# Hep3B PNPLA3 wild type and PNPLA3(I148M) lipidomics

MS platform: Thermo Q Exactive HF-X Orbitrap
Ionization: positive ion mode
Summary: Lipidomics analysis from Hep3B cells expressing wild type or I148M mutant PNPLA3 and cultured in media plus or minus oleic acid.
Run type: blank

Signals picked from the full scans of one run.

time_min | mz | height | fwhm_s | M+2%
20.62 | 671.608 | 1.2e5 | 7 | -
20.62 | 449.434 | 1.2e5 | 12 | -
20.62 | 354.337 | 1.1e5 | 10 | -
20.62 | 265.189 | 1.0e5 | 7 | -
20.62 | 701.713 | 8.5e4 | 4 | -
20.63 | 701.677 | 1.4e5 | 7 | -
20.63 | 649.631 | 1.2e5 | 56 | -
20.63 | 539.542 | 9.6e4 | 6 | -
20.63 | 293.173 | 7.9e4 | 8 | -
20.65 | 505.510 | 1.2e5 | 12 | -
20.65 | 260.186 | 1.2e5 | 7 | -
20.65 | 483.272 | 1.1e5 | 18 | -
20.65 | 783.672 | 1.0e5 | 7 | -
20.65 | 310.310 | 8.4e4 | 9 | -
20.66 | 567.573 | 1.2e5 | 22 | -
20.66 | 231.120 | 1.0e5 | 12 | -
20.68 | 621.600 | 1.5e5 | 43 | -
20.68 | 500.167 | 1.1e5 | 7 | -
20.68 | 648.649 | 1.0e5 | 10 | -
20.68 | 637.596 | 8.5e4 | 5 | -
20.68 | 255.158 | 8.4e4 | 10 | -
20.69 | 685.436 | 1.7e5 | 36 | -
20.69 | 369.311 | 1.5e5 | 14 | -
20.69 | 209.154 | 1.4e5 | 10 | -
20.69 | 275.117 | 1.4e5 | 9 | -
20.69 | 243.019 | 1.3e5 | 6 | -
20.69 | 271.227 | 1.2e5 | 25 | -
20.69 | 443.335 | 1.1e5 | 4 | -
20.69 | 333.166 | 1.1e5 | 16 | -
20.71 | 481.443 | 1.9e5 | 30 | -
20.71 | 673.696 | 1.8e5 | 22 | -
20.71 | 958.843 | 1.6e5 | 4 | -
20.71 | 311.294 | 1.2e5 | 13 | -
20.71 | 319.284 | 1.1e5 | 36 | -
20.71 | 212.136 | 9.4e4 | 9 | -
20.71 | 707.636 | 8.9e4 | 12 | -
20.72 | 923.746 | 1.6e5 | 4 | -
20.72 | 496.385 | 1.6e5 | 13 | -
20.72 | 401.324 | 1.6e5 | 11 | -
20.72 | 255.195 | 1.3e5 | 13 | -
20.72 | 218.139 | 1.2e5 | 48 | -
20.72 | 801.727 | 1.2e5 | 16 | -
20.72 | 725.518 | 1.1e5 | 6 | -
20.74 | 280.263 | 1.1e5 | 21 | -
20.74 | 355.282 | 1.1e5 | 5 | -
20.75 | 966.867 | 1.4e5 | 9 | -
20.75 | 736.541 | 1.4e5 | 54 | -
20.75 | 226.159 | 1.2e5 | 6 | -
20.75 | 722.589 | 1.1e5 | 19 | -
20.77 | 492.368 | 1.7e5 | 53 | -
20.77 | 248.124 | 1.7e5 | 20 | -
20.77 | 281.173 | 1.3e5 | 4 | -
20.77 | 262.050 | 1.3e5 | 13 | -
20.77 | 305.268 | 1.1e5 | 9 | -
20.77 | 591.565 | 1.0e5 | 7 | -
20.77 | 212.164 | 9.8e4 | 6 | -
20.78 | 335.221 | 1.9e5 | 128 | -
20.78 | 267.195 | 1.7e5 | 71 | -
20.78 | 682.487 | 1.7e5 | 133 | -
20.78 | 464.357 | 1.6e5 | 63 | -
20.78 | 658.624 | 1.5e5 | 120 | -
20.78 | 270.243 | 1.3e5 | 9 | -
20.78 | 407.333 | 1.1e5 | 4 | -
20.78 | 204.123 | 1.1e5 | 54 | -
20.78 | 268.175 | 1.0e5 | 11 | -
20.78 | 309.204 | 1.0e5 | 9 | -
20.79 | 271.169 | 1.6e5 | 40 | -
20.79 | 447.345 | 1.5e5 | 58 | -
20.79 | 267.172 | 1.3e5 | 11 | -
20.79 | 757.693 | 1.3e5 | 10 | -
20.79 | 401.352 | 1.3e5 | 35 | -
20.79 | 216.159 | 1.3e5 | 19 | -
20.79 | 675.656 | 1.3e5 | 15 | -
20.79 | 270.279 | 9.9e4 | 7 | -
20.81 | 518.259 | 1.7e5 | 53 | -
20.81 | 246.170 | 1.6e5 | 72 | -
20.81 | 677.661 | 1.4e5 | 9 | -
20.81 | 352.321 | 1.3e5 | 9 | -
20.81 | 452.358 | 1.3e5 | 13 | -
20.81 | 763.699 | 1.2e5 | 12 | -
20.81 | 695.645 | 1.2e5 | 8 | -
20.81 | 299.258 | 1.1e5 | 16 | -
20.81 | 327.289 | 1.0e5 | 6 | -
20.82 | 1041.928 | 1.8e5 | 42 | -
20.82 | 312.988 | 1.3e5 | 6 | -
20.82 | 520.333 | 1.3e5 | 16 | -
20.84 | 775.673 | 1.3e5 | 12 | -
20.84 | 302.793 | 1.2e5 | 11 | -
20.84 | 621.600 | 1.2e5 | 7 | -
20.84 | 207.159 | 1.2e5 | 7 | -
20.84 | 290.134 | 1.1e5 | 7 | -
20.84 | 308.243 | 8.4e4 | 5 | -
20.85 | 525.470 | 1.3e5 | 22 | -
20.85 | 258.206 | 1.1e5 | 12 | -
20.85 | 983.814 | 1.1e5 | 5 | -
20.87 | 505.509 | 1.7e5 | 9 | -
20.87 | 552.244 | 1.5e5 | 9 | -
20.88 | 209.154 | 1.6e5 | 10 | -
20.88 | 476.306 | 1.4e5 | 13 | -
20.88 | 209.081 | 1.3e5 | 36 | -
20.88 | 251.127 | 8.8e4 | 4 | -
20.90 | 616.490 | 1.0e5 | 7 | -
20.91 | 748.667 | 1.5e5 | 24 | -
20.91 | 311.221 | 8.4e4 | 4 | -
20.93 | 761.582 | 1.7e5 | 20 | -
20.93 | 275.117 | 1.6e5 | 11 | -
20.93 | 759.715 | 1.3e5 | 16 | -
20.93 | 469.393 | 1.1e5 | 9 | -
20.93 | 731.720 | 9.6e4 | 14 | -
20.93 | 645.661 | 9.4e4 | 9 | -
20.93 | 341.267 | 8.1e4 | 9 | -
20.94 | 815.779 | 1.4e5 | 12 | -
20.94 | 223.169 | 1.4e5 | 50 | -
20.94 | 211.169 | 1.3e5 | 16 | -
20.94 | 314.269 | 1.3e5 | 37 | -
20.94 | 423.420 | 1.1e5 | 17 | -
20.94 | 761.648 | 1.1e5 | 4 | -
20.94 | 299.222 | 1.0e5 | 9 | -
20.96 | 395.356 | 1.7e5 | 8 | -
20.96 | 783.672 | 1.4e5 | 12 | -
20.96 | 485.289 | 1.2e5 | 8 | -
20.96 | 311.294 | 1.1e5 | 4 | -
20.96 | 225.196 | 1.0e5 | 4 | -
20.96 | 224.186 | 9.8e4 | 8 | -
20.96 | 212.144 | 9.2e4 | 8 | -
20.96 | 805.607 | 8.9e4 | 10 | -
20.97 | 239.128 | 1.4e5 | 93 | -
20.97 | 213.148 | 1.3e5 | 22 | -
20.97 | 352.321 | 1.2e5 | 11 | -
20.97 | 326.254 | 9.2e4 | 8 | -
20.99 | 243.207 | 1.3e5 | 14 | -
20.99 | 313.237 | 1.3e5 | 22 | -
20.99 | 327.201 | 9.9e4 | 9 | -
20.99 | 218.108 | 8.8e4 | 4 | -
20.99 | 757.693 | 8.7e4 | 4 | -
21.00 | 227.201 | 1.9e5 | 32 | -
21.00 | 696.219 | 1.8e5 | 41 | -
21.00 | 237.148 | 1.1e5 | 6 | -
21.00 | 777.576 | 1.0e5 | 7 | -
21.00 | 272.222 | 9.9e4 | 12 | -
21.02 | 239.201 | 1.1e5 | 4 | -
21.02 | 596.512 | 8.7e4 | 5 | -
21.03 | 355.283 | 1.4e5 | 74 | -
21.03 | 496.385 | 1.4e5 | 24 | -
21.03 | 878.641 | 1.4e5 | 5 | -
21.03 | 421.201 | 1.4e5 | 17 | -
21.03 | 549.541 | 1.3e5 | 13 | -
21.03 | 255.195 | 1.2e5 | 6 | -
21.03 | 722.589 | 1.0e5 | 10 | -
21.05 | 207.159 | 1.2e5 | 16 | -
21.05 | 1549.414 | 1.1e5 | 5 | -
21.05 | 325.310 | 1.1e5 | 9 | -
21.05 | 983.815 | 1.1e5 | 9 | -
21.05 | 701.712 | 8.7e4 | 9 | -
21.06 | 731.686 | 1.7e5 | 20 | -
21.06 | 386.196 | 1.5e5 | 12 | -
21.06 | 308.243 | 1.4e5 | 10 | -
21.06 | 271.227 | 1.4e5 | 12 | -
21.06 | 266.138 | 1.2e5 | 17 | -
21.06 | 281.295 | 1.2e5 | 8 | -
21.06 | 425.287 | 1.2e5 | 7 | -
21.06 | 316.248 | 1.0e5 | 14 | -
21.07 | 257.136 | 1.7e5 | 64 | -
21.07 | 372.321 | 1.6e5 | 47 | -
21.07 | 241.180 | 1.4e5 | 18 | -
21.07 | 848.631 | 1.3e5 | 22 | -
21.07 | 255.232 | 1.2e5 | 32 | -
21.07 | 416.374 | 1.2e5 | 13 | -
21.09 | 646.633 | 1.8e5 | 30 | -
21.09 | 1007.943 | 1.2e5 | 9 | -
21.09 | 565.463 | 1.2e5 | 8 | -
21.09 | 784.728 | 1.2e5 | 8 | -
21.09 | 432.238 | 1.2e5 | 4 | -
21.09 | 577.572 | 9.3e4 | 12 | -
21.11 | 965.864 | 1.4e5 | 44 | -
21.11 | 216.196 | 1.3e5 | 36 | -
21.11 | 293.210 | 1.2e5 | 9 | -
21.11 | 1043.948 | 1.1e5 | 8 | -
21.11 | 1285.164 | 1.1e5 | 13 | -
21.11 | 266.147 | 1.0e5 | 11 | -
21.11 | 353.136 | 1.0e5 | 8 | -
21.12 | 761.649 | 1.3e5 | 6 | -
21.12 | 937.005 | 1.3e5 | 12 | -
21.12 | 834.729 | 1.0e5 | 11 | -
21.12 | 213.185 | 9.9e4 | 6 | -
21.12 | 213.005 | 9.9e4 | 8 | -
21.12 | 999.872 | 8.7e4 | 15 | -
21.14 | 303.232 | 1.1e5 | 15 | -
21.14 | 757.694 | 9.7e4 | 7 | -
21.15 | 708.494 | 1.9e5 | 24 | -
21.15 | 463.353 | 1.5e5 | 32 | -
21.15 | 1007.864 | 1.4e5 | 19 | -
21.15 | 341.267 | 1.2e5 | 8 | -
21.15 | 508.997 | 1.1e5 | 8 | -
21.15 | 284.910 | 1.1e5 | 6 | -
21.17 | 310.310 | 1.5e5 | 15 | -
21.17 | 369.311 | 1.2e5 | 68 | -
21.17 | 908.974 | 9.8e4 | 12 | -
21.18 | 476.306 | 1.4e5 | 5 | -
21.18 | 319.284 | 1.2e5 | 7 | -
21.20 | 307.225 | 1.3e5 | 5 | -
21.20 | 389.251 | 1.0e5 | 6 | -
21.20 | 243.195 | 9.4e4 | 7 | -
21.21 | 710.693 | 1.7e5 | 33 | -
21.21 | 695.644 | 1.6e5 | 15 | -
21.23 | 801.726 | 1.4e5 | 10 | -
21.23 | 252.180 | 1.3e5 | 21 | -
21.23 | 409.198 | 1.3e5 | 26 | -
21.23 | 353.230 | 1.3e5 | 23 | -
21.23 | 243.206 | 1.1e5 | 5 | -
21.24 | 759.752 | 1.6e5 | 7 | -
21.24 | 203.059 | 1.5e5 | 7 | -
21.24 | 987.889 | 1.4e5 | 15 | -
21.24 | 759.523 | 1.4e5 | 32 | -
21.24 | 299.221 | 1.3e5 | 29 | -
21.24 | 520.332 | 1.3e5 | 7 | -
21.24 | 226.159 | 1.2e5 | 29 | -
21.24 | 260.186 | 1.2e5 | 10 | -
21.24 | 289.180 | 1.1e5 | 7 | -
21.24 | 308.243 | 1.0e5 | 6 | -
21.26 | 883.772 | 1.9e5 | 6 | -
21.26 | 860.127 | 1.7e5 | 4 | -
21.26 | 845.569 | 1.7e5 | 4 | -
21.26 | 816.718 | 1.6e5 | 55 | -
21.26 | 308.279 | 1.5e5 | 51 | -
21.26 | 369.298 | 1.1e5 | 7 | -
21.26 | 299.258 | 1.1e5 | 10 | -
21.26 | 202.107 | 1.0e5 | 12 | -
21.27 | 259.190 | 1.9e5 | 233 | -
21.27 | 213.197 | 1.9e5 | 4 | -
21.27 | 216.923 | 1.4e5 | 22 | -
21.27 | 439.231 | 1.3e5 | 32 | -
21.27 | 689.638 | 1.3e5 | 7 | -
21.27 | 255.195 | 1.1e5 | 12 | -
21.29 | 744.644 | 1.7e5 | 46 | -
21.29 | 302.792 | 1.5e5 | 20 | -
21.29 | 252.123 | 1.5e5 | 8 | -
21.29 | 587.550 | 1.5e5 | 25 | -
21.29 | 311.294 | 1.3e5 | 6 | -
21.29 | 377.326 | 1.2e5 | 12 | -
21.29 | 835.619 | 1.1e5 | 13 | -
21.29 | 353.341 | 9.9e4 | 6 | -
21.29 | 266.138 | 9.5e4 | 8 | -
21.30 | 421.201 | 1.7e5 | 31 | -
21.30 | 395.356 | 1.6e5 | 41 | -
21.30 | 399.347 | 1.3e5 | 23 | -
21.30 | 552.244 | 1.2e5 | 13 | -
21.33 | 327.252 | 1.4e5 | 13 | -
21.33 | 762.699 | 1.1e5 | 6 | -
21.35 | 965.863 | 1.8e5 | 39 | -
21.35 | 1041.928 | 1.7e5 | 66 | -
21.35 | 616.490 | 1.5e5 | 33 | -
21.35 | 271.227 | 1.3e5 | 6 | -
21.35 | 711.640 | 1.2e5 | 9 | -
21.35 | 415.127 | 1.2e5 | 16 | -
21.35 | 815.779 | 1.1e5 | 6 | -
21.36 | 288.253 | 1.3e5 | 45 | -
21.36 | 432.238 | 1.2e5 | 14 | -
21.36 | 983.814 | 1.0e5 | 6 | -
21.36 | 535.546 | 1.0e5 | 6 | -
21.38 | 330.300 | 1.2e5 | 16 | -
21.38 | 498.901 | 1.1e5 | 6 | -
21.38 | 635.579 | 9.9e4 | 6 | -
21.39 | 209.154 | 1.6e5 | 108 | -
21.39 | 848.631 | 1.2e5 | 9 | -
21.39 | 485.290 | 1.2e5 | 16 | -
21.39 | 287.125 | 1.2e5 | 14 | -
21.39 | 483.272 | 1.2e5 | 13 | -
21.39 | 265.216 | 9.8e4 | 5 | -
21.39 | 661.667 | 8.6e4 | 5 | -
21.41 | 476.307 | 1.3e5 | 6 | -
21.42 | 272.222 | 1.0e5 | 15 | -
21.44 | 695.643 | 1.6e5 | 15 | -
21.44 | 303.232 | 1.3e5 | 10 | -
21.44 | 386.196 | 1.3e5 | 21 | -
21.44 | 253.216 | 1.0e5 | 14 | -
21.44 | 424.897 | 1.0e5 | 7 | -
21.44 | 275.117 | 9.6e4 | 15 | -
21.44 | 572.464 | 9.0e4 | 5 | -
21.45 | 781.694 | 1.0e5 | 9 | -
21.45 | 902.816 | 9.2e4 | 5 | -
21.47 | 498.901 | 1.1e5 | 8 | -
21.47 | 966.866 | 1.1e5 | 10 | -
21.47 | 742.682 | 1.0e5 | 7 | -
21.47 | 293.174 | 9.7e4 | 8 | -
21.47 | 412.321 | 8.2e4 | 10 | -
21.48 | 759.523 | 1.4e5 | 14 | -
21.48 | 352.321 | 1.3e5 | 10 | -
21.48 | 305.269 | 1.2e5 | 43 | -
21.48 | 311.295 | 1.1e5 | 7 | -
21.48 | 221.117 | 1.0e5 | 5 | -
21.48 | 316.248 | 9.6e4 | 10 | -
21.50 | 759.714 | 1.6e5 | 12 | -
21.50 | 682.487 | 1.5e5 | 41 | -
21.50 | 308.243 | 1.3e5 | 20 | -
21.50 | 257.267 | 1.3e5 | 12 | -
21.50 | 820.713 | 1.2e5 | 6 | -
21.50 | 327.202 | 1.2e5 | 6 | -
21.50 | 577.573 | 1.1e5 | 8 | -
21.50 | 244.154 | 8.6e4 | 9 | -
21.51 | 211.169 | 1.3e5 | 27 | -
21.51 | 1285.165 | 1.2e5 | 9 | -
21.51 | 259.206 | 1.2e5 | 9 | -
21.51 | 447.346 | 1.2e5 | 11 | -
21.51 | 993.070 | 1.0e5 | 5 | -
21.51 | 338.217 | 9.6e4 | 6 | -
21.53 | 693.687 | 1.8e5 | 26 | -
21.53 | 257.136 | 1.7e5 | 51 | -
21.53 | 255.232 | 1.3e5 | 26 | -
21.53 | 798.691 | 1.3e5 | 7 | -
21.53 | 272.258 | 1.1e5 | 13 | -
21.53 | 321.241 | 1.1e5 | 7 | -
21.55 | 341.316 | 1.7e5 | 205 | -
21.55 | 1007.863 | 1.1e5 | 18 | -
21.55 | 252.181 | 1.1e5 | 15 | -
21.55 | 237.185 | 1.1e5 | 10 | -
21.55 | 270.279 | 1.0e5 | 11 | -
21.55 | 309.168 | 9.8e4 | 9 | -
21.55 | 300.290 | 9.8e4 | 6 | -
21.56 | 223.169 | 1.4e5 | 11 | -
21.56 | 554.176 | 1.3e5 | 31 | -
21.56 | 442.301 | 1.2e5 | 7 | -
21.56 | 761.649 | 1.2e5 | 15 | -
21.56 | 309.205 | 9.5e4 | 8 | -
21.57 | 413.267 | 1.6e5 | 21 | -
21.57 | 710.691 | 1.5e5 | 40 | -
21.57 | 266.139 | 1.3e5 | 16 | -
21.57 | 353.136 | 1.2e5 | 29 | -
21.57 | 539.542 | 1.1e5 | 6 | -
21.57 | 265.216 | 9.6e4 | 7 | -
21.57 | 581.532 | 9.4e4 | 9 | -
21.59 | 255.158 | 1.4e5 | 14 | -
21.59 | 685.436 | 1.0e5 | 6 | -
21.61 | 563.534 | 1.5e5 | 25 | -
21.61 | 268.175 | 1.5e5 | 23 | -
21.61 | 251.201 | 1.4e5 | 32 | -
21.61 | 389.251 | 1.3e5 | 8 | -
21.61 | 987.889 | 1.3e5 | 15 | -
21.61 | 694.690 | 1.2e5 | 17 | -
21.61 | 312.253 | 1.0e5 | 7 | -
21.62 | 283.226 | 1.8e5 | 56 | -
21.62 | 316.285 | 1.7e5 | 237 | -
21.62 | 500.168 | 1.5e5 | 52 | -
21.62 | 715.598 | 1.4e5 | 5 | -
21.62 | 239.200 | 1.1e5 | 7 | -
21.62 | 293.210 | 9.4e4 | 6 | -
21.64 | 225.185 | 1.4e5 | 13 | -
21.64 | 248.124 | 1.2e5 | 15 | -
21.64 | 281.173 | 1.2e5 | 6 | -
21.64 | 537.430 | 1.1e5 | 7 | -
21.64 | 820.712 | 1.0e5 | 4 | -
21.64 | 729.758 | 1.0e5 | 4 | -
21.65 | 469.393 | 1.6e5 | 41 | -
21.65 | 677.662 | 1.5e5 | 27 | -
21.65 | 649.631 | 1.4e5 | 32 | -
21.65 | 635.578 | 1.2e5 | 8 | -
21.65 | 409.199 | 1.1e5 | 10 | -
21.65 | 707.635 | 1.0e5 | 8 | -
21.67 | 281.211 | 1.5e5 | 19 | -
21.67 | 714.715 | 1.4e5 | 27 | -
21.67 | 314.269 | 1.3e5 | 33 | -
21.67 | 401.353 | 1.1e5 | 21 | -
21.67 | 878.641 | 1.1e5 | 15 | -
21.68 | 235.101 | 1.6e5 | 12 | -
21.68 | 243.207 | 1.6e5 | 24 | -
21.68 | 970.888 | 1.5e5 | 9 | -
21.68 | 269.175 | 1.5e5 | 18 | -
21.68 | 681.686 | 1.4e5 | 4 | -
21.68 | 280.263 | 1.4e5 | 26 | -
21.68 | 246.170 | 1.3e5 | 8 | -
21.68 | 567.573 | 1.3e5 | 13 | -
21.68 | 552.487 | 1.2e5 | 8 | -
21.68 | 815.778 | 1.2e5 | 13 | -
21.68 | 835.619 | 1.2e5 | 5 | -
21.68 | 327.253 | 1.1e5 | 4 | -
21.68 | 540.315 | 9.6e4 | 13 | -
21.70 | 269.074 | 1.9e5 | 60 | -
21.70 | 302.792 | 1.4e5 | 10 | -
21.70 | 561.572 | 1.3e5 | 5 | -
21.70 | 313.237 | 1.3e5 | 28 | -
21.70 | 288.253 | 1.3e5 | 7 | -
21.70 | 407.425 | 1.3e5 | 25 | -
21.70 | 307.225 | 1.2e5 | 9 | -
21.70 | 416.316 | 1.0e5 | 9 | -
21.71 | 204.123 | 1.6e5 | 31 | -
21.71 | 409.371 | 1.5e5 | 126 | -
21.71 | 271.190 | 1.3e5 | 7 | -
21.71 | 241.180 | 1.2e5 | 32 | -
21.73 | 708.494 | 1.9e5 | 43 | -
21.73 | 213.148 | 1.7e5 | 44 | -
21.73 | 558.421 | 1.4e5 | 12 | -
21.73 | 319.284 | 1.4e5 | 11 | -
21.73 | 272.222 | 1.3e5 | 22 | -
21.73 | 270.243 | 1.3e5 | 43 | -
21.73 | 432.238 | 1.2e5 | 37 | -
21.73 | 257.174 | 1.0e5 | 8 | -
21.74 | 505.510 | 1.5e5 | 29 | -
21.74 | 993.067 | 1.4e5 | 8 | -
21.74 | 271.169 | 1.4e5 | 24 | -
21.74 | 209.081 | 1.3e5 | 29 | -
